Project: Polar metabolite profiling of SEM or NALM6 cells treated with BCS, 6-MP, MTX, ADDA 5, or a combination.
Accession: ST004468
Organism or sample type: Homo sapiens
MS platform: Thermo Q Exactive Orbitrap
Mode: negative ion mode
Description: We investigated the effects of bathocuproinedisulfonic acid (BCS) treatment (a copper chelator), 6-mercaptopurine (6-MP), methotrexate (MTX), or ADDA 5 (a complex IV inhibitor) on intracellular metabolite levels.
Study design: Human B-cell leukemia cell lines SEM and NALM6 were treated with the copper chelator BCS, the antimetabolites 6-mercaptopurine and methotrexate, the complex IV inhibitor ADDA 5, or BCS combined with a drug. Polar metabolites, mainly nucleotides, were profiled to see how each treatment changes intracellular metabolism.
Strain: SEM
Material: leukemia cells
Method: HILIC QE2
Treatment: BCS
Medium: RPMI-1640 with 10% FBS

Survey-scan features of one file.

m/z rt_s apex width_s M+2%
205.074 177 2.5e5 6 -
165.043 177 2.5e5 4 -
129.032 177 2.5e5 6 -
112.017 177 2.5e5 4 -
127.016 177 2.4e5 6 -
134.074 177 2.4e5 6 -
144.058 177 2.4e5 10 -
177.043 177 2.4e5 6 -
190.075 177 2.3e5 6 -
162.032 177 2.3e5 4 -
179.047 177 2.3e5 34 -
139.016 177 2.3e5 6 -
113.001 177 2.3e5 6 -
135.069 177 2.3e5 7 -
146.074 177 2.3e5 10 -
116.037 177 2.2e5 13 -
188.059 177 2.2e5 6 -
172.064 177 2.1e5 10 -
98.036 177 2.1e5 6 -
115.053 177 2.1e5 6 -
217.074 177 2.1e5 6 -
137.073 177 2.0e5 10 -
167.059 177 2.0e5 4 -
165.079 177 1.9e5 6 -
201.079 177 1.9e5 7 -
232.084 177 1.8e5 4 -
87.020 177 1.8e5 4 -
174.068 177 1.8e5 7 -
216.090 177 1.8e5 6 -
102.020 177 1.8e5 4 -
124.042 177 1.7e5 13 -
173.084 177 1.7e5 9 -
198.079 177 1.7e5 16 -
119.978 177 1.7e5 7 -
221.069 177 1.7e5 3 -
158.037 177 1.6e5 4 -
172.053 177 1.6e5 4 -
353.050 178 5.0e5 15 -
366.971 181 2.4e6 6 -
397.947 181 2.2e6 6 11
446.972 181 2.0e6 6 8
164.990 181 1.9e6 25 -
150.003 181 1.8e6 7 -
339.030 181 1.4e6 7 4
147.021 181 1.1e6 25 -
122.009 181 7.6e5 10 -
161.991 181 6.4e5 28 -
413.942 181 5.8e5 6 -
442.933 181 5.2e5 6 12
407.002 181 5.1e5 6 -
220.019 181 4.6e5 4 -
100.040 181 4.2e5 13 -
533.992 181 4.0e5 6 -
192.031 181 3.0e5 9 -
106.997 181 2.8e5 10 -
563.020 181 2.7e5 6 -
209.058 181 2.6e5 30 -
491.884 181 2.1e5 6 -
512.062 181 2.0e5 4 -
368.966 181 2.0e5 6 -
190.055 181 1.9e5 16 -
309.019 181 1.7e5 16 -
295.040 181 1.7e5 15 -
121.031 185 1.3e6 24 -
151.995 190 2.0e5 35 -
107.037 193 1.2e6 6 -
108.021 193 3.4e5 6 -
146.037 193 2.8e5 25 -
187.064 193 2.6e5 19 -
135.022 193 2.2e5 16 -
126.032 193 1.7e5 7 -
162.032 193 1.7e5 13 -
222.983 194 2.6e6 4 4
179.997 194 1.1e6 6 -
396.999 194 5.8e5 3 -
93.009 194 2.3e5 4 -
220.019 194 1.8e5 6 -
124.995 196 5.7e5 9 -
564.004 197 1.6e5 15 -
490.882 197 9.1e5 19 -
193.063 197 3.6e5 26 -
340.014 197 2.4e5 11 -
175.052 197 2.3e5 28 -
200.998 197 2.3e5 99 -
108.005 197 2.0e5 32 -
492.877 197 2.0e5 23 -
202.037 197 1.8e5 15 -
197.979 197 1.7e5 25 -
287.997 198 3.9e5 22 -
73.017 199 2.0e5 7 -
130.042 200 6.7e5 34 -
186.080 200 1.9e5 34 -
320.973 202 6.6e5 19 -
443.095 202 1.8e5 19 -
378.988 203 2.3e6 6 5
367.981 203 2.3e5 7 -
135.031 206 8.9e5 18 -
89.024 206 7.2e5 18 -
117.021 206 5.6e5 15 -
186.005 206 5.4e5 22 -
321.966 206 3.8e5 19 -
198.978 206 2.7e5 16 -
161.010 206 2.6e5 15 -
260.923 206 2.4e5 17 -
96.960 206 2.2e5 15 -
199.171 206 1.9e5 68 -
138.987 208 1.8e6 10 -
105.020 208 4.1e5 65 -
462.900 209 2.0e5 10 -
74.025 210 3.8e5 73 -
276.981 210 3.1e5 17 -
168.998 210 2.0e5 13 -
213.079 210 2.0e5 72 -
290.979 212 1.4e6 23 -
286.057 212 1.7e5 9 -
124.993 212 2.2e6 20 10
151.965 212 1.7e6 36 -
490.881 212 9.4e5 4 -
283.264 212 8.0e5 32 -
397.947 212 4.1e5 4 -
166.055 212 3.5e5 32 -
140.000 212 2.9e5 15 -
199.961 212 2.6e5 4 -
183.042 212 2.3e5 6 -
846.591 212 2.3e5 4 -
183.984 212 2.2e5 21 -
87.045 212 2.0e5 32 -
164.037 212 2.0e5 4 -
246.990 212 1.9e5 12 -
187.961 212 1.8e5 10 -
848.607 212 1.8e5 4 -
337.980 212 1.7e5 16 -
154.016 213 7.0e5 54 -
175.026 213 7.0e5 22 -
383.966 213 6.5e5 5 -
152.000 213 6.2e5 16 -
108.977 213 2.3e5 13 -
140.973 213 2.1e5 9 -
134.008 213 2.1e5 6 -
341.957 213 2.1e5 5 -
95.014 213 2.0e5 15 -
157.963 213 2.0e5 10 -
220.019 213 1.8e5 6 -
744.557 213 1.8e5 6 -
92.025 215 9.6e5 6 -
120.022 215 6.8e5 6 -
127.969 216 2.0e5 16 -
222.982 218 1.9e6 5 -
396.997 218 6.9e5 6 -
211.073 218 4.5e5 15 -
167.960 218 2.5e5 12 -
256.237 218 2.0e5 58 -
153.068 219 2.4e6 12 -
99.009 219 2.0e6 12 -
73.029 219 1.2e6 7 -
87.009 219 1.1e6 7 -
106.996 219 7.6e5 6 -
94.996 219 7.0e5 6 -
83.014 219 5.1e5 7 -
141.021 219 4.9e5 19 -
71.014 219 4.6e5 6 -
85.029 219 4.6e5 6 -
255.063 219 3.9e5 13 -
237.052 219 3.4e5 4 -
229.977 219 2.2e5 12 -
123.058 221 2.5e6 17 -
170.959 221 2.5e6 46 -
322.980 221 2.4e6 4 -
114.970 221 1.6e6 17 -
150.987 221 1.6e6 33 -
394.757 221 1.5e6 4 -
152.986 221 1.5e6 6 -
277.995 221 1.4e6 6 -
490.881 221 1.4e6 4 -
255.233 221 1.3e6 45 -
426.703 221 1.2e6 4 -
398.955 221 1.2e6 4 -
136.042 221 1.1e6 9 -
115.005 221 1.1e6 16 -
122.008 221 1.1e6 4 -
153.008 221 1.1e6 12 -
106.737 221 9.7e5 4 -
141.957 221 7.8e5 12 -
185.961 221 7.3e5 6 -
308.960 221 7.1e5 3 -
268.046 221 7.1e5 6 -
220.019 221 6.6e5 4 -
275.013 221 6.4e5 3 -
111.058 221 6.4e5 16 -
245.039 221 6.2e5 12 -
168.967 221 6.2e5 32 -
462.901 221 5.7e5 4 -
392.986 221 5.6e5 3 -
427.165 221 5.5e5 6 -
427.177 221 5.5e5 9 -
113.962 221 5.4e5 6 -
75.009 221 5.3e5 56 -
446.971 221 5.3e5 4 -
263.954 221 5.2e5 3 -
293.952 221 5.1e5 4 -
352.971 221 4.9e5 3 -
306.843 221 4.8e5 4 -
414.938 221 4.8e5 3 -
169.009 221 4.3e5 6 -
228.052 221 4.2e5 7 -
242.177 221 3.9e5 4 -
120.011 221 3.7e5 15 -
397.947 221 3.5e5 6 -
136.991 221 3.4e5 4 -
76.970 221 2.6e5 63 -
155.968 222 2.6e6 57 -
167.990 222 2.5e6 28 -
430.928 222 1.3e6 6 -
307.002 222 8.9e5 7 -
257.873 222 8.0e5 4 -
152.985 222 6.8e5 9 -
395.180 222 6.2e5 4 -
226.019 222 4.9e5 3 -
384.943 222 4.8e5 5 -
414.920 222 4.7e5 6 -
416.948 222 4.6e5 7 -
127.977 222 4.0e5 10 -
109.989 222 3.9e5 13 -
230.962 222 3.2e5 3 -
236.998 222 2.6e5 4 -
262.962 222 2.1e5 9 -
237.125 222 2.0e5 4 -
273.061 222 1.7e5 3 -
137.037 225 5.1e5 13 -
168.014 225 5.0e5 15 -
367.971 226 1.6e6 3 -
395.173 226 1.3e6 3 -
398.967 226 9.2e5 3 -
395.008 226 8.6e5 7 -
394.763 226 6.5e5 5 -
394.752 226 5.6e5 3 -
395.994 226 4.3e5 6 -
430.940 226 4.2e5 4 -
379.007 226 1.7e5 4 -
83.025 226 2.0e6 6 -
257.869 226 9.0e5 5 -
259.970 226 5.3e5 9 -
383.951 226 3.2e5 9 -
126.991 226 3.1e5 6 -
257.938 226 2.3e5 3 -
309.993 228 2.1e5 4 -
262.982 229 2.1e5 7 -
258.016 229 2.5e5 4 -
394.759 232 2.6e6 3 -
321.985 232 1.9e6 3 -
277.996 232 1.7e6 6 -
520.964 232 1.4e6 6 -
395.166 232 1.1e6 3 -
395.016 232 1.0e6 4 -
258.087 232 7.9e5 6 -
306.844 232 7.3e5 4 -
426.705 232 6.6e5 4 -
257.874 232 2.6e6 10 -
213.983 232 1.8e6 10 -
200.957 232 9.3e5 30 -
258.024 232 6.1e5 3 -
257.935 232 5.5e5 3 -
111.992 232 5.1e5 6 -
335.948 232 4.6e5 6 -
242.177 232 4.5e5 5 -
197.978 232 4.4e5 9 -
226.019 232 4.3e5 6 -
128.037 232 3.2e5 6 -
229.976 234 9.1e5 13 -
258.029 234 6.1e5 3 -
275.987 234 4.7e5 7 -
258.876 235 3.9e5 10 -
261.221 236 3.9e5 9 -
429.936 237 2.5e6 3 -
395.174 237 2.1e6 4 -
394.931 237 2.1e6 3 -
381.970 237 1.5e6 3 -
174.985 237 1.4e6 10 -
259.970 237 9.6e5 5 -
155.964 237 6.9e5 26 -
258.008 237 6.4e5 10 -
151.995 237 5.7e5 9 -
80.980 237 5.4e5 6 -
277.944 238 2.4e6 7 -
257.868 238 1.7e6 5 -
274.000 238 1.2e6 2 -
335.017 238 1.1e6 9 -
307.128 238 7.1e5 6 -
291.950 238 5.6e5 13 -
310.977 238 4.9e5 14 -
140.991 238 8.6e5 4 -
139.965 238 6.9e5 30 -
219.983 238 4.4e5 7 -
257.955 240 1.7e6 16 -
128.965 240 1.6e6 41 -
156.967 240 8.3e5 30 -
263.972 240 6.2e5 10 -
290.957 240 5.6e5 16 -
231.955 240 5.0e5 13 -
230.975 240 4.6e5 10 -
258.872 240 4.4e5 9 -
398.968 241 2.2e6 13 -
339.961 241 2.1e6 7 -
395.167 241 2.1e6 4 -
306.971 241 1.8e6 9 -
340.954 241 1.5e6 10 -
206.991 241 1.6e6 13 -
258.015 241 9.9e5 3 -
200.984 241 9.3e5 13 -
215.988 241 8.9e5 14 -
230.976 241 5.4e5 10 -
275.013 242 6.1e5 4 -
87.885 242 2.1e6 17 -
261.958 242 1.3e6 13 -
153.990 242 1.2e6 17 -
152.985 242 1.1e6 12 -
198.015 242 1.1e6 6 -
108.005 242 1.1e6 14 -
306.842 242 1.1e6 8 -
309.993 242 8.5e5 7 -
78.906 242 6.7e5 9 -
127.973 244 1.1e6 41 -
151.995 244 9.9e5 10 -
214.996 245 2.2e6 17 -
258.012 245 1.5e6 4 -
394.764 245 1.2e6 4 -
241.975 245 1.0e6 9 -
184.980 245 7.7e5 6 -
257.934 245 7.6e5 9 -
173.027 245 7.2e5 6 -
302.014 245 4.2e5 4 -
625.952 246 1.9e6 3 -
642.950 246 9.1e5 7 -
175.977 247 7.3e5 10 -
153.008 247 6.9e5 9 -
111.992 247 6.1e5 7 -
156.967 247 6.0e5 7 -
230.080 247 5.9e5 3 -
136.005 248 2.4e6 12 -
82.996 248 1.9e6 13 -
155.977 248 1.8e6 22 -
261.990 248 1.2e6 4 -
139.031 248 1.0e6 7 -
259.963 248 8.8e5 7 -
353.975 248 8.3e5 5 -
153.041 248 6.7e5 6 -
153.068 250 1.8e6 7 -
258.028 250 1.1e6 4 -
92.014 250 1.1e6 13 -
126.987 250 8.3e5 6 -
234.977 250 5.1e5 6 -
364.992 251 2.2e6 4 -
410.959 251 2.0e6 4 -
293.968 251 1.9e6 4 -
154.997 251 1.7e6 9 -
395.008 251 1.6e6 7 -
306.843 251 1.5e6 8 -
394.924 251 1.4e6 6 -
244.007 251 1.1e6 7 -
307.128 251 9.7e5 10 -
430.929 251 5.1e5 4 -
259.970 252 1.8e6 4 -
259.870 252 6.8e5 10 -
174.016 253 1.0e6 6 -
138.943 253 9.3e5 17 -
309.993 253 8.6e5 4 -
261.221 254 7.0e5 16 -
257.951 254 2.1e6 11 -
258.032 254 8.4e5 13 -
155.964 254 7.0e5 6 -
176.985 255 2.0e6 12 -
134.049 255 1.8e6 7 -
289.983 255 1.1e6 4 -
261.990 255 6.1e5 6 -
395.177 257 2.4e6 3 -
258.187 257 3.9e5 19 -
242.005 257 1.5e6 5 -
258.021 257 1.2e6 9 -
309.993 257 8.5e5 9 -
202.996 257 8.4e5 6 -
260.089 257 7.6e5 9 -
230.009 257 7.5e5 5 -
108.004 257 6.7e5 6 -
257.939 258 1.6e6 11 -
176.019 258 1.2e6 20 -
139.031 258 1.2e6 10 -
153.008 258 9.5e5 6 -
294.960 259 2.0e6 9 -
339.961 259 1.5e6 6 -
307.128 259 1.3e6 14 -
262.983 260 2.6e6 7 -
87.996 260 1.9e6 6 -
812.923 260 1.8e6 6 -
230.995 260 1.4e6 6 -
305.979 260 1.2e6 19 -
217.983 260 1.2e6 9 -
141.986 260 1.1e6 12 -
340.954 261 1.6e6 4 -
410.960 261 1.2e6 8 -
394.752 261 2.7e6 4 -
